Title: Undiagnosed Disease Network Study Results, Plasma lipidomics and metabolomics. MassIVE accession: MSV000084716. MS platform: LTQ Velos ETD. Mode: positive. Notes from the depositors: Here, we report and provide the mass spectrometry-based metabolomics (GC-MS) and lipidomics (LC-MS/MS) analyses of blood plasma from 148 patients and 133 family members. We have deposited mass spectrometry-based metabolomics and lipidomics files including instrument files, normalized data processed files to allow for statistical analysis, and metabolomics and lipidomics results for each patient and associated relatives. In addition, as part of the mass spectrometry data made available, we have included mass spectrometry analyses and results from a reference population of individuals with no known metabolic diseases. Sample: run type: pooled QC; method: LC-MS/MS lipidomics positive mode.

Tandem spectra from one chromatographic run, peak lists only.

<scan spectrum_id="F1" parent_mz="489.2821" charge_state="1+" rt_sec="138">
<productMz>480.7919 471.2222 472.2395 454.3227 444.3210 431.3468 457.2161 429.2734 401.1875 443.2962</productMz>
<y>10000 8281 6558 1543 1410 1296 1290 1216 1065 1028</y>
</scan>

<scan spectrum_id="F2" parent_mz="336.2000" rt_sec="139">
<productMz>318.2258 319.1379 291.1226 301.1491 123.0462 97.0269 159.1023 169.1428 285.1291 101.1165</productMz>
<y>10000 5713 4641 1992 1022 916 861 790 782 759</y>
</scan>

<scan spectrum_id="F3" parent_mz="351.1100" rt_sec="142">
<productMz>123.0806 333.2458 171.1208 333.2048 123.1169 333.1713 291.1578 113.0604 333.1276 293.1409</productMz>
<y>10000 8642 7363 5647 5164 4423 4363 3808 3107 3090</y>
</scan>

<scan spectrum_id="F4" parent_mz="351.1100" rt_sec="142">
<productMz>333.2066 291.1676 305.1276 315.2701 293.2300 123.0738 309.2179 263.0066 334.2504 319.2129</productMz>
<y>10000 2185 1553 1443 1048 942 788 764 742 698</y>
</scan>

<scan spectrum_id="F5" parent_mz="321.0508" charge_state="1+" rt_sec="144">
<productMz>195.0490 303.2172 289.0968 275.3178 165.0393 279.2147 277.1506 261.1609 263.1285 285.2003</productMz>
<y>10000 2852 1113 493 440 429 391 374 370 367</y>
</scan>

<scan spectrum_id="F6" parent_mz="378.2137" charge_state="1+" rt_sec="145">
<productMz>361.1587 360.2404 99.0406 157.0520 115.0711 97.0473 113.0422 343.1754 123.0941 101.0478</productMz>
<y>10000 7732 6386 5229 4460 3770 3173 3100 2967 2916</y>
</scan>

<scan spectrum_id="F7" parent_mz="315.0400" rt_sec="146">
<productMz>315.0380 283.0118 219.0401 287.1400 297.1245 255.1139 269.1293 118.9872 227.1189 300.1115</productMz>
<y>10000 1096 429 411 327 277 267 230 216 184</y>
</scan>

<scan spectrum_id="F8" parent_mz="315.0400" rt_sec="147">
<productMz>297.1280 287.1145 283.0313 269.2348 255.1591 298.1552 296.2239 300.1829 187.2331 279.1276</productMz>
<y>10000 5161 3823 1388 1061 631 546 534 511 437</y>
</scan>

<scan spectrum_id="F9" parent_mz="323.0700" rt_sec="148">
<productMz>127.0159 197.0582 227.0688 245.0793 97.0050 196.0459 273.0300 167.0473 195.0425 179.0474</productMz>
<y>10000 6318 5303 4639 2035 1686 1604 1237 969 731</y>
</scan>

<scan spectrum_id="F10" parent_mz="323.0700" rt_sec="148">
<productMz>245.0786 291.0303 305.0872 227.0638 197.0662 273.0002 277.2334 263.2496 265.1443 287.1874</productMz>
<y>10000 7710 5684 2805 2299 1711 362 326 322 271</y>
</scan>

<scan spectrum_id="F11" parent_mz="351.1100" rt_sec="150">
<productMz>171.1209 237.1108 123.0421 293.1368 123.0810 291.1206 291.1600 289.2514 165.0541 137.0958</productMz>
<y>10000 9742 9066 6283 6066 5194 3887 3732 3415 3326</y>
</scan>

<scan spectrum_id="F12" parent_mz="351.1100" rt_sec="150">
<productMz>333.1665 293.2019 291.1172 237.1733 289.2726 123.0423 263.2050 251.2192 315.2832 249.2549</productMz>
<y>10000 2592 2582 1841 1343 1317 1160 1157 1145 888</y>
</scan>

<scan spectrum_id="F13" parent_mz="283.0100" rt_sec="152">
<productMz>177.0758 133.0932 89.0906 265.2090 283.0116 195.1125 239.2460 209.1305 221.1537 123.1160</productMz>
<y>10000 9331 6553 5854 5581 2551 1971 1494 1464 1202</y>
</scan>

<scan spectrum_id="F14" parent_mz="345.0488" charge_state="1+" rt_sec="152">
<productMz>345.0488 104.9926 262.9825 313.0228 249.0509 219.0402 148.9981 227.0688 127.0160 180.9792</productMz>
<y>10000 2233 1522 1198 594 532 511 437 283 243</y>
</scan>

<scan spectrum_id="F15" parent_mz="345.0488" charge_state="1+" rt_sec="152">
<productMz>262.9593 312.9823 328.2644 327.2089 301.1648 285.1399 299.2787 249.1563 287.0648</productMz>
<y>10000 3118 1586 947 262 261 255 232 200</y>
</scan>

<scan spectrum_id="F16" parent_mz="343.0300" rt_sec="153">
<productMz>243.0704 255.1384 301.0664 325.1466 261.1628 283.0885 211.1640 213.1792 183.1348 123.1506</productMz>
<y>10000 8529 4943 3643 3421 3250 2160 1948 1885 1600</y>
</scan>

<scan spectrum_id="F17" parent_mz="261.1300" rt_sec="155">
<productMz>229.0018 183.0682 243.1454 165.1272 105.0500 203.1459</productMz>
<y>10000 9546 927 229 212 210</y>
</scan>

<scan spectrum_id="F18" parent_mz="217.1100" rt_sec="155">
<productMz>173.1254 199.0771 175.0539 155.0858 189.1642 157.0576 159.1676 175.9771 161.1223 121.1249</productMz>
<y>10000 5356 3379 2452 2294 2198 1716 1667 1569 1388</y>
</scan>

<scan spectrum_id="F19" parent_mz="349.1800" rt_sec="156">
<productMz>289.1342 331.2130 291.0981 235.0928 261.2022 249.1082 267.0629 317.1581 340.4224 193.1498</productMz>
<y>10000 7351 3713 3399 3198 2977 2926 1832 1526 1525</y>
</scan>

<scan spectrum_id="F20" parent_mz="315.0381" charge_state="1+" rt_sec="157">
<productMz>283.0237 297.1633 233.0897 287.2009 219.1170 255.1936 298.1554 211.0414 187.1459 271.2378</productMz>
<y>10000 2804 1329 851 708 500 485 353 338 261</y>
</scan>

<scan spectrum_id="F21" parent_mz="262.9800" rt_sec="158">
<productMz>104.9926 180.9792 164.9306 231.0982</productMz>
<y>10000 704 365 272</y>
</scan>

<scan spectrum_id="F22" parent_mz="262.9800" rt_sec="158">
<productMz>245.1198 104.9893 132.1249 203.0750 181.0312 231.0344 217.1154 175.1585 205.1223 221.0845</productMz>
<y>10000 8599 4370 2305 1598 1575 1187 1168 1061 959</y>
</scan>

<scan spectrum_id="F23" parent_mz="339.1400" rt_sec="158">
<productMz>339.1451 175.0348 209.0792 279.1216 123.0421 251.1264 256.9657 251.0901 137.0577 193.0845</productMz>
<y>10000 1740 1652 1089 782 653 559 426 352 331</y>
</scan>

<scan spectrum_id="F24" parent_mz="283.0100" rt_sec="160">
<productMz>283.0121 209.0794 133.0865 123.0420 195.1002 225.0746 177.1127 265.1058</productMz>
<y>10000 407 226 97 89 75 65 54</y>
</scan>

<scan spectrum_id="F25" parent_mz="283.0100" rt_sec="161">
<productMz>265.1696 177.1125 133.0458 209.0412 195.1050 89.0539 123.0782 225.0860 223.1007 251.1552</productMz>
<y>10000 8999 8486 7666 5986 5889 3540 2932 2277 2162</y>
</scan>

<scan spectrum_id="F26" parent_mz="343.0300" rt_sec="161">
<productMz>255.1236 261.0078 325.1150 211.0957 243.1441 283.0540 197.0359 183.0881 269.1974 181.1617</productMz>
<y>10000 9742 3201 2975 2551 2154 2081 2073 2049 1887</y>
</scan>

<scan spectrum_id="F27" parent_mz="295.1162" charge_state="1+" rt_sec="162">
<productMz>277.1826 295.1120 123.0682 235.1431 237.0768 207.1196 181.0877 137.0679 249.1585 191.0783</productMz>
<y>10000 7114 4314 4163 3857 3809 3242 2271 1799 1781</y>
</scan>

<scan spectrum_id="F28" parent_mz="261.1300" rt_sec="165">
<productMz>228.9615 183.0250 243.1288 261.1293 179.0318 201.1811 146.9706 242.2208 215.1446 203.2485</productMz>
<y>10000 9351 6709 5146 1943 1898 1508 1318 1287 1115</y>
</scan>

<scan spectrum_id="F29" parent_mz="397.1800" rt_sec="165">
<productMz>209.0794 267.1216 123.0422 283.1161 223.0952 137.0580 309.1689 309.1322 237.1110 323.1483</productMz>
<y>10000 6476 5077 3264 3057 2996 2944 2835 2556 2441</y>
</scan>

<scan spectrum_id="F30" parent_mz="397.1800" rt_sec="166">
<productMz>267.1302 309.1859 379.2382 209.0861 337.1860 323.1729 315.1182 297.0879 283.1456 239.2026</productMz>
<y>10000 8213 7856 7520 6235 4497 3667 3184 3164 3040</y>
</scan>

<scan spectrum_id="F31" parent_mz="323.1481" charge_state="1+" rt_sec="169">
<productMz>305.1628 263.1021 209.0554 223.0781 235.1378 193.1076 265.1378 291.0618 277.1698 245.0641</productMz>
<y>10000 7100 5459 3711 3357 2632 2155 2029 2009 1951</y>
</scan>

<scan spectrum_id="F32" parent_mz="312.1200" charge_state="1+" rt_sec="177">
<productMz>312.1176 264.1505 221.1080 253.1443 269.0750 109.1014 195.0919</productMz>
<y>10000 3835 462 244 134 113 104</y>
</scan>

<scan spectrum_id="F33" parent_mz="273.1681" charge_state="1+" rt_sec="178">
<productMz>255.1565 256.1405 227.0998 215.1614 213.1343 231.2301 245.2214 241.1648 229.1143 185.1591</productMz>
<y>10000 5132 3286 1783 1699 1340 1079 853 703 668</y>
</scan>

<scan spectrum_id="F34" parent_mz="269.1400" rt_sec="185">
<productMz>251.1252 233.1612 209.0396 123.0414 223.0683 181.0858 169.0251 211.0877 109.1104 237.1299</productMz>
<y>10000 2070 1951 1827 1305 1177 1000 910 717 680</y>
</scan>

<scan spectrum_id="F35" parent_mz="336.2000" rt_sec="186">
<productMz>318.2637 319.2365 277.1466 101.0618 115.1003 97.1314 131.1345 276.1250 301.0953 222.1924</productMz>
<y>10000 6934 5640 2510 2222 2057 1676 1625 1621 1284</y>
</scan>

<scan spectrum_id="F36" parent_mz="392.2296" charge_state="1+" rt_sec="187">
<productMz>375.1868 374.3151 157.0248 357.2029 113.0233 337.0340 204.1315 99.0022 203.1212 373.3771</productMz>
<y>10000 4717 3584 3516 3047 2908 2905 2803 2024 1733</y>
</scan>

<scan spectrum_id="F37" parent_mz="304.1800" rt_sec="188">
<productMz>287.1356 286.2787 269.0969 259.1096 99.0230 215.2275 97.0529 227.1386 169.1654 123.1599</productMz>
<y>10000 2128 1405 794 721 721 620 619 602 488</y>
</scan>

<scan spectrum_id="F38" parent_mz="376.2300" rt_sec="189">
<productMz>359.2162 157.0267 99.0370 341.2858 113.0316 331.2570 299.1906 123.1573 169.0511 111.0375</productMz>
<y>10000 5288 4028 3367 1228 980 968 915 891 774</y>
</scan>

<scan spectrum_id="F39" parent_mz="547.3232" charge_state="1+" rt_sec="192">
<productMz>529.4200 530.3713 417.2865 528.6519 357.1609 512.3049 487.2112 515.2905 489.3582 459.1554</productMz>
<y>10000 7148 6660 5000 3240 2524 2319 2289 1978 1826</y>
</scan>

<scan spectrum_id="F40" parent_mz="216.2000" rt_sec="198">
<productMz>100.0908 199.1584 198.2278 87.0950 104.1382 156.1181 175.1133 181.2322 180.2293 114.1173</productMz>
<y>10000 9219 8184 2793 747 656 485 300 253 211</y>
</scan>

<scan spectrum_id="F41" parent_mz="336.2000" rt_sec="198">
<productMz>113.0599 97.0650 318.2108 99.0448 123.0806 124.0828 131.0707 142.0563 300.1284 330.3321</productMz>
<y>10000 9594 7685 7578 7526 6793 5434 5171 4876 4633</y>
</scan>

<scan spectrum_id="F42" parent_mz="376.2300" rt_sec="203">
<productMz>359.1884 157.0437 341.2874 99.0273 358.3879 97.0959 299.1939 169.0721 113.1041 331.2616</productMz>
<y>10000 4939 3491 3367 2069 1169 1148 1011 856 802</y>
</scan>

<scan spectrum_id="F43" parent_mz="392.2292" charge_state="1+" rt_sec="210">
<productMz>375.1668 374.3051 157.0332 357.2260 99.0498 113.0279 329.1782 97.0819 123.1602 373.3545</productMz>
<y>10000 5264 3057 3040 2480 2019 1775 1589 1179 1169</y>
</scan>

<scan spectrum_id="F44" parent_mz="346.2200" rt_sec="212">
<productMz>329.1689 328.2334 301.2029 311.2120 113.1335 295.1615 269.0858 283.1208 99.0629 169.1299</productMz>
<y>10000 1676 1108 1041 681 528 490 379 355 296</y>
</scan>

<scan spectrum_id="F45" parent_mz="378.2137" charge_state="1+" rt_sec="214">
<productMz>361.1458 360.2695 157.0550 99.0236 115.0924 97.1132 248.1512 113.0261 141.1016 101.0986</productMz>
<y>10000 6377 5322 4429 4272 3396 3376 3040 2671 2313</y>
</scan>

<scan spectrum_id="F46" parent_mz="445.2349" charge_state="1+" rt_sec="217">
<productMz>427.2614 428.2419 429.0589 436.8803 387.1747 385.2269 381.4154 333.1812 400.3305 410.2762</productMz>
<y>10000 7349 4631 3528 2620 2168 2162 1958 1892 1573</y>
</scan>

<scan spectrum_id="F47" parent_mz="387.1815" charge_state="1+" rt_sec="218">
<productMz>105.0612 281.0789 263.0694 127.0359 369.3239 265.1305 118.9926 233.0639 331.2027 97.0499</productMz>
<y>10000 4773 1580 1498 951 842 671 587 485 458</y>
</scan>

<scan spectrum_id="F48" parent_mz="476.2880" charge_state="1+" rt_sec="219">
<productMz>459.3392 460.2779 417.1848 458.6618 441.1603 442.3597 377.1702 389.2600 419.2589 431.3106</productMz>
<y>10000 6401 2053 1926 1159 1019 1016 1014 991 897</y>
</scan>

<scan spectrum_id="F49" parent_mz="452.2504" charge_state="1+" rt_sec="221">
<productMz>434.3063 435.2920 113.0284 396.1701 99.0245 433.4052 243.2484 123.0770 388.2452 111.0828</productMz>
<y>10000 6334 5294 4833 4622 4492 3394 2846 2729 2540</y>
</scan>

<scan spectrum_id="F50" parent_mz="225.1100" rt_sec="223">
<productMz>207.1350 153.0915 81.0949 54.9565 179.1133 99.0534 165.0829 109.0926 125.0958 183.1391</productMz>
<y>10000 9761 8706 5840 3267 2322 2112 1288 1204 1133</y>
</scan>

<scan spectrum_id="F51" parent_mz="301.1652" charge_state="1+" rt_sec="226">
<productMz>283.1762 284.1520 255.2090 241.1464 265.2675 273.2956 201.1615 259.1529 227.1838 256.1751</productMz>
<y>10000 4996 1971 1880 1700 1525 1350 1080 1071 937</y>
</scan>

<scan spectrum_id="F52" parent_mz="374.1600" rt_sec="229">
<productMz>374.1571 176.0824 177.0862 148.0512</productMz>
<y>10000 2452 489 82</y>
</scan>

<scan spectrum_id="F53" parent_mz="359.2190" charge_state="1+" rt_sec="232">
<productMz>341.3113 342.2326 271.0964 313.2649 299.1845 255.1059 261.1350 317.3653 301.2682 314.3749</productMz>
<y>10000 6509 2825 1716 1656 1512 1245 1100 1068 1044</y>
</scan>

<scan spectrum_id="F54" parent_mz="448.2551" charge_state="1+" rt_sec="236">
<productMz>431.1985 413.2507 169.0492 318.1729 430.3460 371.1388 403.2204 99.0529 385.2439 429.4897</productMz>
<y>10000 3909 3623 3523 3472 2300 2158 1982 1871 1819</y>
</scan>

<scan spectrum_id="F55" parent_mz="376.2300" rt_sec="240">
<productMz>359.1762 157.0607 99.0239 341.2008 358.3378 132.0840 97.0729 115.0567 113.0517 320.2170</productMz>
<y>10000 4785 3684 3669 2632 1846 1143 891 844 800</y>
</scan>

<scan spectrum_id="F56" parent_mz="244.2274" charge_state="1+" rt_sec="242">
<productMz>244.2249 100.1064 226.2521 227.1873 87.1163 104.1349 167.1708</productMz>
<y>10000 8452 5752 2065 1412 540 291</y>
</scan>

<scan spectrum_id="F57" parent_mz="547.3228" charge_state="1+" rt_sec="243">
<productMz>529.3960 530.3458 417.2274 418.1938 528.4302 512.3329 235.1206 487.3923 285.2493 353.2465</productMz>
<y>10000 7637 6016 2734 1194 690 530 445 403 374</y>
</scan>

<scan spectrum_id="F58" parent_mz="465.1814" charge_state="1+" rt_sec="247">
<productMz>433.2005 409.1209 387.2063 447.2996 331.1707 377.1689 409.7464</productMz>
<y>10000 9780 6313 630 440 308 234</y>
</scan>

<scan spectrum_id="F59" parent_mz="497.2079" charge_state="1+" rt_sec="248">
<productMz>419.2114 465.1746 401.2542 479.2780 447.1798 197.0662 441.1634 440.1784 409.1250 301.1753</productMz>
<y>10000 5581 4285 2932 2219 1313 528 485 264 264</y>
</scan>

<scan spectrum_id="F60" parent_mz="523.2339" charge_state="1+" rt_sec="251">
<productMz>465.2007 505.3451 504.4900 463.1388 393.1918 435.2410 409.2299 351.2411 506.3345 461.4146</productMz>
<y>10000 8859 5208 4832 2823 2579 2114 1849 1557 1485</y>
</scan>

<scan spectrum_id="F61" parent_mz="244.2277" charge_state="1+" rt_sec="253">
<productMz>226.2063 100.0621 227.1759 167.1461 209.1716 170.1807 86.1145 169.1341 149.1526 211.2380</productMz>
<y>10000 9062 8097 2694 624 458 402 373 369 357</y>
</scan>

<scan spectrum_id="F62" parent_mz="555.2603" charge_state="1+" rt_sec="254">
<productMz>497.2352 537.4700 425.2421 465.3012 495.2570 536.8193 546.9258 496.3084 467.3154 538.3364</productMz>
<y>10000 1561 1265 836 754 753 723 707 583 523</y>
</scan>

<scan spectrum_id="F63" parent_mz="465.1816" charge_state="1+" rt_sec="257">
<productMz>433.1245 409.1036 387.1704 331.1284 408.2635 377.0646</productMz>
<y>10000 6851 6372 409 331 264</y>
</scan>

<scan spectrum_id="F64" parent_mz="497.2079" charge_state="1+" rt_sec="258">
<productMz>419.1938 465.1798 401.2354 479.1832 447.1513 440.1730 197.0456 441.1487 439.1955 301.1295</productMz>
<y>10000 5659 4448 3123 2233 1365 1234 934 327 279</y>
</scan>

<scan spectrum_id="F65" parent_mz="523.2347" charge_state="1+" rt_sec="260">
<productMz>465.1497 505.4224 463.3081 504.5421 393.2387 506.4123 447.3902 477.2257 123.1397 339.1788</productMz>
<y>10000 3772 2330 2102 1562 955 891 887 869 756</y>
</scan>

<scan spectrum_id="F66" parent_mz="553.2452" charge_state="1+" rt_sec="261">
<productMz>495.2408 535.3701 423.2054 493.3189 465.2796 536.3774 309.1913 466.2255 479.3155 353.0654</productMz>
<y>10000 1095 793 684 598 395 392 378 301 287</y>
</scan>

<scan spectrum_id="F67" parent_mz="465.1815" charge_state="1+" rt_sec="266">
<productMz>433.1711 387.2223 409.1486 408.4922 331.1624 433.7739 377.0968</productMz>
<y>10000 6523 5298 575 394 355 232</y>
</scan>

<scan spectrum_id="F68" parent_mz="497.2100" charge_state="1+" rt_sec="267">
<productMz>419.1943 465.1536 401.2145 440.1384 479.1766 447.1645 441.1379 197.0280 439.1572 370.2182</productMz>
<y>10000 5698 4365 3862 2920 2224 2068 1318 891 288</y>
</scan>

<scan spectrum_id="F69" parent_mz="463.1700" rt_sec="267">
<productMz>407.1033 463.1658 351.0407 275.0092</productMz>
<y>10000 2593 2148 1270</y>
</scan>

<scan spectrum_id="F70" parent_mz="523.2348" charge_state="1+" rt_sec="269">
<productMz>465.1459 505.3810 504.5881 463.2274 447.4643 391.2310 506.3426 449.2726 423.1590 365.3351</productMz>
<y>10000 1638 588 544 512 383 381 352 349 308</y>
</scan>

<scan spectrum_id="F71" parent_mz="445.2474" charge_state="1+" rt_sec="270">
<productMz>427.2684 428.3072 429.1794 436.9090 409.3309 399.2821 385.3128 387.2372 333.1068 181.1441</productMz>
<y>10000 5596 2883 2184 1727 1609 1366 1191 1078 1010</y>
</scan>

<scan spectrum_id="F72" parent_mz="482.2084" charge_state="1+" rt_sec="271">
<productMz>465.2812 463.4404 352.2254 422.2678 447.4189 473.6804 237.2216</productMz>
<y>10000 526 257 241 230 228 226</y>
</scan>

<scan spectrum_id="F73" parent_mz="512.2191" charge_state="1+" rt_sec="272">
<productMz>495.2702 467.1878 494.3953 466.2188 503.3024 454.3459 493.5276 449.1982 477.3755 382.2063</productMz>
<y>10000 2625 1729 1223 628 410 321 319 307 250</y>
</scan>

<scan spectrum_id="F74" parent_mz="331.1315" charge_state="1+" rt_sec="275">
<productMz>275.0385 174.9731 231.0530 313.1589 227.0115 181.0182 101.0872 314.1255 301.1409</productMz>
<y>10000 6743 3813 1216 1009 650 557 356 239</y>
</scan>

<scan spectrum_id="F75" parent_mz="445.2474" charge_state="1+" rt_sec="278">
<productMz>427.3174 428.4124 409.2859 429.2234 385.1991 436.7263 387.2814 399.3042 122.9398 315.1905</productMz>
<y>10000 3335 2551 2454 2129 1584 1406 1327 1082 974</y>
</scan>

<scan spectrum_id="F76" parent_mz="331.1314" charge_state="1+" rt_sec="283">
<productMz>275.0376 174.9936 231.0745 83.0567 227.0443 313.1509 181.0650 101.0591 301.2574</productMz>
<y>10000 7129 4106 901 773 728 634 356 213</y>
</scan>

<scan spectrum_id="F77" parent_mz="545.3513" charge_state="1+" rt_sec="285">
<productMz>527.4092 528.4177 423.3549 485.3652 510.3264 415.3301 487.3981 526.4609 486.5574 509.3250</productMz>
<y>10000 6919 6401 3088 2622 2377 2294 1940 1864 1705</y>
</scan>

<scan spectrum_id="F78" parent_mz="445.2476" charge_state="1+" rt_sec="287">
<productMz>427.3128 428.2347 429.1069 385.2811 399.1807 410.2023 409.4939 357.2242 325.3149 221.1154</productMz>
<y>10000 9961 5112 3997 1996 1919 1852 1747 1566 1536</y>
</scan>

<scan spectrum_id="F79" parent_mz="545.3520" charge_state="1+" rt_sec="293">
<productMz>423.3556 545.3531 391.3859 527.2212 528.3795 485.1267 510.3697 487.2706 455.4126 415.2010</productMz>
<y>10000 4709 3367 3235 2854 1279 1148 1138 1123 962</y>
</scan>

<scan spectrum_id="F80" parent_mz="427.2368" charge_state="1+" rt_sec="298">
<productMz>409.2575 315.2086 185.1045 297.1276 427.2329 410.2529 367.1790 381.3216 203.1786 339.1745</productMz>
<y>10000 8867 4612 4600 4280 2715 2610 2356 2192 1702</y>
</scan>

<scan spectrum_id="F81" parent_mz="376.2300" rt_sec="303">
<productMz>359.1769 320.1577 157.1437 99.0402 341.2047 319.1849 358.2586 113.1248 97.0568 123.0501</productMz>
<y>10000 7935 5200 4019 3530 3494 2151 1097 1070 865</y>
</scan>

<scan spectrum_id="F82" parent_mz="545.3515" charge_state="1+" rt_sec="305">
<productMz>423.4045 527.3981 528.3139 485.1607 455.5499 391.4193 487.3561 415.2275 526.4272 509.3008</productMz>
<y>10000 9092 4463 2529 2267 2198 1543 1495 1225 1182</y>
</scan>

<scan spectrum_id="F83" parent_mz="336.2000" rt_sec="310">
<productMz>318.2108 123.0814 131.0707 318.2458 101.0595 276.1625 138.0921 108.9820 262.9846 300.2139</productMz>
<y>10000 6588 5342 4298 3897 3843 3481 3343 3237 3183</y>
</scan>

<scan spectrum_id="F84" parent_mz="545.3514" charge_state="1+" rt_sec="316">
<productMz>536.2164 536.9045 527.1981 528.1861 322.3847 344.0430 300.3096 457.1509 510.3582 454.4950</productMz>
<y>10000 3003 2175 991 840 469 457 455 436 389</y>
</scan>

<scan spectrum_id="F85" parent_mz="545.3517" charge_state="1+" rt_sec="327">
<productMz>527.3139 528.2381 536.4469 510.3084 415.3115 487.2411 485.2404 253.2728 478.3161 255.1678</productMz>
<y>10000 5742 3058 2478 2414 2412 2209 1727 1652 1594</y>
</scan>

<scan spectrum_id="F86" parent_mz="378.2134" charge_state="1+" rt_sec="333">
<productMz>361.1943 360.3449 99.1349 115.0545 157.1686 97.1364 113.0949 248.1587 141.1093 123.1397</productMz>
<y>10000 6690 5861 5301 5223 3500 2921 2915 2819 2269</y>
</scan>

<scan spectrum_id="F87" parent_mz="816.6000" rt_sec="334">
<productMz>758.5741 757.6628 272.2536 723.3848</productMz>
<y>10000 1235 895 277</y>
</scan>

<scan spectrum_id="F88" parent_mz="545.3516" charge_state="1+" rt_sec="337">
<productMz>273.2628 272.2595 274.2656 100.0758</productMz>
<y>10000 7529 3630 251</y>
</scan>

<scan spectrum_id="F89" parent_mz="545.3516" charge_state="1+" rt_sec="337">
<productMz>273.2601 272.2509 274.2384 527.3515 528.2197</productMz>
<y>10000 9692 1361 367 204</y>
</scan>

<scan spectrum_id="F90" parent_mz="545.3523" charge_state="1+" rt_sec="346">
<productMz>527.4001 528.3511 526.3681 273.2499 272.2558 536.2422 184.1095 510.3291 487.2965 415.2813</productMz>
<y>10000 5486 4870 4377 4355 2855 2692 2571 2230 1861</y>
</scan>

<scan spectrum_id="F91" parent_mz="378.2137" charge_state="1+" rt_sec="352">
<productMz>360.2395 361.1636 157.1392 99.0316 97.0715 113.1276 248.2106 115.1313 111.0972 343.1797</productMz>
<y>10000 9158 7716 6000 5423 5005 4498 4442 3614 3502</y>
</scan>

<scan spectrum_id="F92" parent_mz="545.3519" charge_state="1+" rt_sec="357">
<productMz>526.5127 527.4137 528.3536 184.1084 510.4315 415.1086 487.3038 225.2250 483.4580 185.2274</productMz>
<y>10000 9763 7609 3175 2926 2022 1928 1873 1855 1819</y>
</scan>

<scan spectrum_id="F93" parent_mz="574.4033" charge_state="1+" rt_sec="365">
<productMz>481.0367 557.3683 539.2868 481.9728 451.3261 452.4154 556.5130 555.5146 565.1180 419.4448</productMz>
<y>10000 4788 3223 2018 1825 1788 1477 1129 815 722</y>
</scan>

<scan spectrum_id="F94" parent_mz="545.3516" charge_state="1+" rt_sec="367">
<productMz>527.5132 415.1859 528.4300 509.4901 437.3051 526.3080 499.5102 480.5371 500.3575 408.4755</productMz>
<y>10000 7512 6604 4415 3450 3428 3406 3104 3018 2798</y>
</scan>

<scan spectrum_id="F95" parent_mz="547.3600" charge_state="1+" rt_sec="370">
<productMz>485.8554 504.7652 236.2372 538.1746 522.0899 245.7567 141.1742</productMz>
<y>10000 9428 8824 8229 8166 7649 7520</y>
</scan>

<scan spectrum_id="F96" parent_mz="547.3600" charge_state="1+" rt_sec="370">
<productMz>529.4222 530.3669 487.3253 451.3198 528.4265 452.3527 512.4053 501.4185 511.3324 459.3871</productMz>
<y>10000 6163 2266 1938 1863 1353 1169 1017 1011 941</y>
</scan>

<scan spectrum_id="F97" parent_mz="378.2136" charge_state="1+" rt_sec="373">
<productMz>360.2799 361.1772 99.0181 115.0706 157.0343 97.0645 248.1872 123.0638 111.0510 113.0165</productMz>
<y>10000 8952 5589 5154 4333 3571 3525 3277 2974 2894</y>
</scan>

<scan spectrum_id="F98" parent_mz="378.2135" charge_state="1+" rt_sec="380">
<productMz>360.2706 361.2047 99.0717 113.0691 318.1320 123.0957 141.1476 248.1840 97.1293 343.2490</productMz>
<y>10000 8255 6392 3701 3455 3376 3303 3277 2799 1898</y>
</scan>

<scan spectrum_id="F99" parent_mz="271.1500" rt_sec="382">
<productMz>165.0894 209.0849 177.0977 89.0759 133.0632 183.0937 253.1223 121.0610 227.1074 225.2206</productMz>
<y>10000 4707 3611 3591 3118 1565 1456 1078 862 372</y>
</scan>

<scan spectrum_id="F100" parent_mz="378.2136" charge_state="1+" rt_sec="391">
<productMz>360.2581 361.2290 99.0100 157.0793 115.0820 123.0390 97.0892 248.2234 343.2417 113.1079</productMz>
<y>10000 9628 5732 5245 4271 3913 3869 3624 3166 3113</y>
</scan>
